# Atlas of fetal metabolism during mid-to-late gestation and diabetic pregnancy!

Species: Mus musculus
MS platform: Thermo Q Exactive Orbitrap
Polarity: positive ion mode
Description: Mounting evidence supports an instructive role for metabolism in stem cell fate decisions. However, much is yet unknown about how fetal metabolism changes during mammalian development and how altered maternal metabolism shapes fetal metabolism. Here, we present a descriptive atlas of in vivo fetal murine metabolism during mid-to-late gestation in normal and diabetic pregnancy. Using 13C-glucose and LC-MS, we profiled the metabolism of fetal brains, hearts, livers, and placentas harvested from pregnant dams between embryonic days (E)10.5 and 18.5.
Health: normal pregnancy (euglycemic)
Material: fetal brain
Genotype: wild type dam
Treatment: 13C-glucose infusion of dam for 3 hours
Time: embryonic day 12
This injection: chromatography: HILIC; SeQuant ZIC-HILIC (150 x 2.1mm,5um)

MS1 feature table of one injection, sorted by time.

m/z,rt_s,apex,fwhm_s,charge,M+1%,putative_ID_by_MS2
590.358,82,1.7e6,12,-,-,
518.337,82,7.8e5,12,-,-,
504.321,85,8.5e7,14,1,32,
654.329,85,2.0e7,17,1,37,
904.586,85,3.1e6,14,1,54,
487.294,85,2.5e6,14,1,32,
836.540,85,2.3e6,14,1,47,
902.573,85,2.1e6,20,1,51,
637.301,85,1.4e6,14,1,37,
812.541,85,1.2e6,14,1,53,
72.703,85,1.1e6,11,-,-,
748.524,85,7.9e5,29,1,51,
762.527,85,7.7e5,14,1,44,
740.519,85,7.2e5,26,1,40,
788.542,85,6.5e5,14,1,72,
774.539,85,5.5e5,32,1,55,
351.242,85,5.4e5,11,3,64,
876.556,85,5.4e5,26,-,-,
973.582,85,5.4e5,12,-,-,
672.339,85,5.2e5,20,-,-,
808.509,85,5.1e5,14,-,-,
840.571,85,5.1e5,14,1,61,
801.549,85,4.9e5,12,-,-,
990.609,85,4.5e5,12,1,57,
810.523,85,4.2e5,12,-,-,
834.525,85,3.7e5,12,-,-,
583.374,85,3.0e5,23,-,-,
760.510,85,2.7e5,12,-,-,
782.566,88,8.1e6,26,1,55,
784.581,88,6.0e6,23,1,49,
808.581,88,5.1e6,23,1,53,
810.596,88,3.9e6,23,1,49,
806.566,88,3.7e6,20,1,48,
638.334,88,3.1e6,17,1,38,
485.288,88,1.7e6,26,1,32,
832.581,88,1.5e6,17,1,57,
834.597,88,1.5e6,23,1,49,
766.535,88,1.1e6,29,1,64,
836.612,88,1.0e6,23,1,64,
764.519,88,9.8e5,20,1,48,
750.538,88,9.8e5,29,1,56,
680.477,88,8.8e5,17,1,45,
724.524,88,8.0e5,32,1,53,
830.566,88,7.1e5,23,1,50,
294.860,88,7.0e5,14,-,-,
441.786,88,6.4e5,17,2,72,
389.252,88,6.3e5,14,3,71,
792.548,88,4.5e5,20,1,57,
718.535,88,4.4e5,35,1,69,
256.849,88,4.4e5,17,-,-,
716.519,88,4.1e5,23,-,-,
84.396,88,3.9e5,23,-,-,
87.399,88,3.4e5,20,-,-,
742.535,88,3.3e5,29,-,-,
621.308,88,3.2e5,12,-,-,
628.192,88,3.2e5,23,-,-,
526.358,88,3.1e5,23,-,-,
702.503,88,3.1e5,32,-,-,
87.175,88,2.9e5,17,-,-,
391.283,88,2.8e5,14,-,-,
760.581,90,2.3e7,29,1,46,PC 34:1; C42H82NO8P [M+H]+
758.566,90,1.6e7,26,1,50,
502.314,90,1.1e7,23,1,35,
786.597,90,6.9e6,26,1,48,PC 36:2; C44H84NO8P [M+H]+
768.566,90,6.8e6,14,1,48,
706.535,90,5.4e6,29,1,40,PC 30:0; C38H76NO8P [M+H]+
704.519,90,3.9e6,26,1,40,
918.573,90,3.8e6,17,1,53,
756.550,90,3.1e6,26,1,47,
780.551,90,2.3e6,20,1,53,
81.394,90,1.4e6,23,-,-,
84.508,90,1.2e6,29,-,-,
282.335,90,1.1e6,8,-,-,
384.770,90,1.1e6,17,2,37,
300.197,90,1.0e6,17,-,-,
282.149,90,9.7e5,26,-,-,
754.534,90,8.7e5,20,1,53,
84.284,90,8.6e5,23,-,-,
435.392,90,8.5e5,23,-,-,
728.519,90,7.4e5,20,1,37,
388.340,90,6.0e5,20,-,-,
81.505,90,5.8e5,23,-,-,
804.550,90,5.7e5,17,-,-,
84.620,90,5.6e5,14,-,-,
371.314,90,5.4e5,26,-,-,
746.565,90,5.1e5,32,-,-,
794.601,90,4.9e5,26,1,50,
376.340,90,4.7e5,68,-,-,
752.553,90,4.6e5,29,1,49,
527.335,90,3.8e5,17,-,-,
85.395,90,3.6e5,17,-,-,
467.277,90,3.2e5,26,-,-,
434.778,90,3.0e5,14,-,-,
81.170,90,2.8e5,32,-,-,
482.403,90,2.6e5,40,-,-,
71.085,90,2.6e5,20,-,-,
89.842,90,2.5e5,20,-,-,
452.392,90,2.5e5,23,-,-,
732.550,93,2.5e7,29,1,43,
730.535,93,5.5e6,26,1,46,
282.291,93,2.3e6,26,-,-,
591.579,93,2.0e6,29,1,48,
619.610,93,1.1e6,23,1,32,
466.174,93,9.7e5,23,-,-,
746.602,93,9.6e5,26,1,50,
452.319,93,8.8e5,23,1,31,
338.340,93,8.7e5,29,1,27,
678.503,93,8.4e5,29,1,43,
390.319,93,6.5e5,23,-,-,
593.594,93,5.9e5,23,1,37,
293.189,93,5.4e5,17,-,-,
744.550,93,4.8e5,32,1,57,
72.044,93,4.7e5,23,-,-,
744.587,93,4.7e5,20,1,64,
718.571,93,4.6e5,23,1,51,
83.085,93,4.4e5,11,-,-,
436.396,93,4.3e5,23,-,-,
438.377,93,4.2e5,29,-,-,
394.351,93,4.0e5,20,-,-,
916.557,93,3.6e5,23,-,-,
281.900,93,3.6e5,34,-,-,
408.366,93,3.1e5,17,-,-,
468.387,93,3.1e5,14,-,-,
312.324,93,3.1e5,26,-,-,
379.246,93,3.1e5,26,-,-,
794.566,93,3.0e5,29,-,-,
778.570,93,2.9e5,32,-,-,
488.356,93,2.8e5,20,-,-,
196.169,93,2.7e5,23,-,-,
282.278,96,6.2e8,29,1,20,
563.548,96,3.1e8,26,1,40,
561.533,96,5.4e7,26,1,40,
299.304,96,2.8e7,29,1,19,C18H39N2O+
284.293,96,1.5e7,34,1,20,
559.517,96,3.7e6,26,1,40,
265.251,96,3.5e6,29,1,21,
310.309,96,2.0e6,31,1,23,
280.313,96,1.3e6,23,-,-,
70.569,96,1.1e6,32,-,-,
304.174,96,1.0e6,17,-,-,
198.184,96,7.2e5,26,-,-,
184.169,96,7.1e5,23,-,-,
323.304,96,6.7e5,31,-,-,
140.885,96,6.6e5,26,-,-,
341.315,96,5.3e5,29,-,-,
271.225,96,5.3e5,20,-,-,
325.320,96,5.1e5,17,-,-,
308.293,96,5.0e5,17,-,-,
300.288,96,4.9e5,32,-,-,
668.461,96,4.0e5,20,-,-,
301.320,96,3.9e5,26,-,-,
540.552,96,3.6e5,26,-,-,
212.200,96,3.6e5,26,-,-,
393.213,96,3.6e5,20,-,-,
282.655,96,3.5e5,29,-,-,
364.340,96,3.1e5,14,-,-,
444.331,96,3.0e5,14,-,-,
433.377,96,2.8e5,14,-,-,
336.309,96,2.7e5,11,-,-,
141.136,96,2.6e5,26,-,-,
609.518,96,2.5e5,23,-,-,
332.233,96,2.5e5,20,-,-,
710.548,96,2.4e5,23,-,-,
382.278,96,2.4e5,20,-,-,
726.536,96,2.4e5,17,-,-,
280.262,99,1.9e8,29,1,19,
278.247,99,2.3e7,26,1,19,
296.257,99,2.1e7,23,1,18,C18H34NO2+
537.533,99,1.7e7,29,1,37,C34H69N2O2+
297.289,99,1.5e7,29,1,19,
256.262,99,1.4e7,32,1,16,
298.273,99,1.4e7,23,1,18,
294.241,99,1.3e7,26,1,19,
404.205,99,1.2e7,26,1,24,C22H30NO6+
263.236,99,6.4e6,29,1,20,C18H31O+
387.178,99,3.8e6,23,1,27,
282.224,99,3.2e6,17,1,20,
563.595,99,1.8e6,26,-,-,
535.518,99,1.6e6,29,1,36,
282.341,99,1.3e6,17,-,-,
387.191,99,1.3e6,29,1,19,
282.312,99,1.2e6,17,1,25,
282.248,99,1.2e6,17,-,-,
316.319,99,1.1e6,26,1,21,
563.393,99,1.1e6,12,2,43,
247.241,99,1.1e6,31,-,-,
276.231,99,9.2e5,29,-,-,
270.241,99,7.8e5,20,-,-,
282.240,99,6.0e5,20,-,-,
563.191,99,5.6e5,20,-,-,
91.286,99,5.6e5,35,-,-,
703.572,99,5.2e5,37,1,52,
170.153,99,5.2e5,32,-,-,
71.085,99,4.6e5,15,-,-,
563.464,99,4.5e5,12,-,-,
350.325,99,3.9e5,26,-,-,
577.528,99,3.8e5,17,-,-,
283.153,99,3.8e5,26,-,-,
70.065,99,3.8e5,32,-,-,
450.377,99,2.9e5,26,-,-,
324.215,99,2.9e5,20,-,-,
149.132,99,2.8e5,23,-,-,
279.158,99,2.7e5,34,-,-,
380.335,99,2.7e5,29,-,-,
267.121,99,2.7e5,23,-,-,
442.335,99,2.6e5,23,-,-,
286.236,99,2.5e5,17,-,-,
247.232,99,2.4e5,29,-,-,
314.267,102,3.0e6,23,1,18,C18H36NO3+
316.283,102,3.0e6,23,1,19,
312.252,102,3.0e6,23,1,22,C18H34NO3+
310.236,102,2.4e6,20,1,23,
420.200,102,1.4e6,23,1,30,
282.403,102,1.3e6,34,1,20,
436.194,102,1.3e6,20,-,-,
245.225,102,1.2e6,29,-,-,
579.543,102,1.1e6,23,1,53,
228.231,102,1.1e6,26,-,-,
403.173,102,1.0e6,23,1,39,
292.226,102,9.8e5,23,-,-,
219.186,102,9.2e5,20,-,-,
509.502,102,9.2e5,26,1,43,
282.303,102,9.1e5,26,-,-,
282.211,102,8.8e5,14,-,-,
481.471,102,8.4e5,17,1,23,
401.157,102,7.4e5,20,-,-,
320.254,102,7.2e5,26,-,-,
334.249,102,7.1e5,26,-,-,
282.157,102,6.2e5,23,2,42,
595.538,102,5.6e5,17,-,-,
329.278,102,4.8e5,20,-,-,
308.220,102,4.7e5,26,-,-,
316.210,102,4.6e5,20,-,-,
279.231,102,4.5e5,23,-,-,
280.296,102,4.4e5,15,-,-,
326.252,102,3.8e5,20,-,-,
280.386,102,3.7e5,29,-,-,
277.215,102,3.5e5,17,-,-,
296.275,102,3.5e5,17,-,-,
315.299,102,3.2e5,14,-,-,
551.549,102,2.9e5,17,-,-,
280.287,102,2.9e5,12,-,-,
400.304,102,2.6e5,17,-,-,
119.048,102,2.6e5,17,-,-,
288.288,105,3.1e6,26,1,19,
419.168,105,2.0e6,20,1,27,
203.138,105,1.2e6,17,-,-,
200.200,105,1.1e6,23,-,-,
283.116,105,1.1e6,23,-,-,
295.273,105,8.9e5,26,-,-,
280.215,105,8.4e5,35,-,-,
563.413,105,7.9e5,37,1,42,
325.247,105,7.4e5,20,-,-,
283.264,105,7.0e5,37,-,-,
328.247,105,6.3e5,23,-,-,
261.220,105,5.6e5,26,-,-,
520.338,105,5.5e5,20,-,-,
544.337,105,5.0e5,20,-,-,
326.231,105,4.7e5,23,-,-,
563.608,105,4.5e5,20,-,-,
358.366,105,4.3e5,17,-,-,
359.252,105,3.5e5,23,-,-,
502.292,105,3.4e5,23,-,-,
191.163,105,3.2e5,23,-,-,
318.239,105,3.1e5,32,-,-,
274.083,105,3.0e5,23,-,-,
395.299,105,2.5e5,17,-,-,
258.278,108,7.5e6,20,1,16,
496.337,108,4.0e6,20,1,28,LPC 16:0; C24H50NO7P [M+H]+
282.229,108,2.4e6,32,1,20,
163.132,108,2.2e6,15,-,-,
282.265,108,2.0e6,43,-,-,
524.369,108,1.4e6,23,1,29,
243.182,108,1.4e6,32,2,43,
198.148,108,1.1e6,20,-,-,
522.353,108,8.0e5,23,1,29,
180.159,108,6.1e5,15,-,-,
330.262,108,5.5e5,23,-,-,
330.335,108,5.0e5,23,-,-,
200.164,108,4.9e5,23,-,-,
511.518,108,4.6e5,26,-,-,
494.322,108,4.1e5,17,-,-,
251.184,108,3.7e5,17,-,-,
242.174,108,3.4e5,29,-,-,
347.289,108,2.9e5,17,-,-,
454.291,108,2.4e5,17,-,-,
230.247,111,1.6e7,17,1,14,
212.164,111,1.3e6,23,1,14,
199.143,111,1.2e6,14,-,-,
186.148,111,1.0e6,17,-,-,
109.101,111,8.4e5,23,-,-,
301.283,111,7.3e5,14,-,-,
309.225,111,6.3e5,23,-,-,
264.208,111,4.6e5,17,-,-,
257.221,111,3.8e5,14,-,-,
272.257,111,3.4e5,17,-,-,
388.252,111,3.3e5,12,-,-,
292.239,111,3.2e5,20,-,-,
454.406,111,2.6e5,14,-,-,
228.195,111,2.5e5,43,-,-,
172.132,113,2.1e7,23,1,10,C9H18NO2+
241.190,113,2.2e6,12,-,-,
155.106,113,1.5e6,20,-,-,
182.153,113,7.2e5,17,-,-,
453.403,113,5.3e5,17,-,-,
152.128,113,4.3e5,23,-,-,
343.294,113,3.8e5,14,-,-,
210.148,113,3.7e5,20,-,-,
221.164,113,2.7e5,14,-,-,
173.117,113,2.6e5,17,-,-,
603.339,116,5.8e6,11,1,31,
158.117,116,3.7e6,20,1,9,
290.195,116,2.1e6,12,-,-,
135.101,116,2.0e6,14,-,-,
302.195,116,1.5e6,9,-,-,
229.190,116,1.3e6,11,-,-,
282.333,116,1.3e6,9,-,-,
228.159,116,9.3e5,11,-,-,
190.143,116,7.8e5,11,-,-,
341.242,116,7.2e5,14,-,-,
354.166,116,6.2e5,9,-,-,
141.090,116,3.5e5,20,-,-,
192.159,119,1.8e8,12,1,10,Triisopropanolamine; C9H21NO3 [M+H]+
201.159,119,6.6e7,9,1,11,
184.133,119,5.2e6,9,1,12,C10H18NO2+
617.318,119,2.8e6,12,1,28,
174.148,119,2.2e6,12,1,9,
276.145,119,2.1e6,9,-,-,
256.130,119,1.5e6,12,-,-,
256.174,119,1.2e6,9,-,-,
156.138,119,1.0e6,15,-,-,
216.159,119,8.6e5,12,-,-,
239.148,119,7.6e5,9,-,-,
244.153,119,6.6e5,15,-,-,
215.174,119,5.9e5,12,-,-,
88.075,119,5.8e5,9,-,-,
221.169,119,5.3e5,17,-,-,
193.156,119,5.1e5,9,-,-,
143.106,119,3.8e5,21,-,-,
289.156,119,3.2e5,15,-,-,
196.096,119,2.8e5,9,-,-,
185.128,119,2.7e5,17,-,-,
167.106,119,2.6e5,9,-,-,
139.111,119,2.6e5,26,-,-,
185.116,119,2.5e5,20,-,-,
247.165,122,1.8e6,12,-,-,
202.143,122,8.6e5,27,-,-,
142.122,122,5.0e5,39,-,-,
200.145,122,3.9e5,30,-,-,
218.138,122,3.8e5,36,-,-,
229.154,122,3.0e5,18,-,-,
137.080,122,2.6e5,39,-,-,
187.143,125,8.9e5,18,-,-,
304.259,125,7.2e5,18,1,19,
385.341,125,4.3e5,40,1,22,
114.091,128,3.8e5,42,-,-,
313.320,128,3.4e5,45,1,20,
282.233,128,2.7e5,15,-,-,
198.052,131,4.0e6,22,1,5,
181.025,131,2.4e6,22,1,5,
222.052,131,4.4e5,28,-,-,
462.296,131,3.5e5,19,-,-,
282.312,131,2.9e5,22,-,-,
210.109,131,2.6e5,50,-,-,
188.127,134,5.0e6,56,1,11,
170.117,134,3.4e6,53,1,9,C9H16NO2+
151.096,134,2.8e5,28,-,-,
342.310,134,2.8e5,54,-,-,
208.153,137,1.5e6,34,1,9,
298.095,140,2.6e6,37,1,17,5'-methylthioadenosine; C11H15N5O3S [M+H]+
190.107,140,3.1e5,238,-,-,C8H16NO4+
148.042,147,4.7e5,44,-,-,C5H10NO2S+
246.169,150,6.3e5,50,1,12,
123.055,153,7.1e6,31,1,6,
144.982,153,4.0e5,35,-,-,
202.179,159,5.1e5,47,1,13,
153.065,162,9.9e5,34,1,7,
146.026,165,3.0e5,44,-,-,
156.101,168,3.8e5,76,1,9,
174.112,175,5.4e5,51,1,9,
232.153,178,6.4e6,51,1,19,C11H22NO4+
234.160,178,2.1e6,48,1,13,
168.065,178,5.1e5,32,1,9,
242.099,197,1.5e6,45,1,9,pantothenic acid; C9H17NO5 [M+Na]+
134.027,200,3.1e5,45,1,5,
220.117,203,1.4e7,51,1,10,pantothenic acid; C9H17NO5 [M+H]+
268.103,207,1.1e6,38,1,14,C10H14N5O4+
202.107,207,2.5e5,54,-,-,
136.061,223,2.6e6,35,1,8,C5H6N5+
144.065,223,2.8e5,48,-,-,
218.138,226,1.1e6,44,1,23,
132.065,226,8.2e5,35,1,8,C5H10NO3+
192.068,229,2.8e5,22,1,6,
114.066,232,3.9e6,35,1,4,
166.072,235,3.8e5,19,1,12,
166.086,238,2.4e7,22,1,10,C9H12NO2+
120.081,238,2.7e6,25,1,9,C8H10N+
158.117,238,1.7e6,38,1,9,C8H16NO2+
377.172,238,3.8e5,22,1,18,
226.081,242,3.7e5,36,1,11,
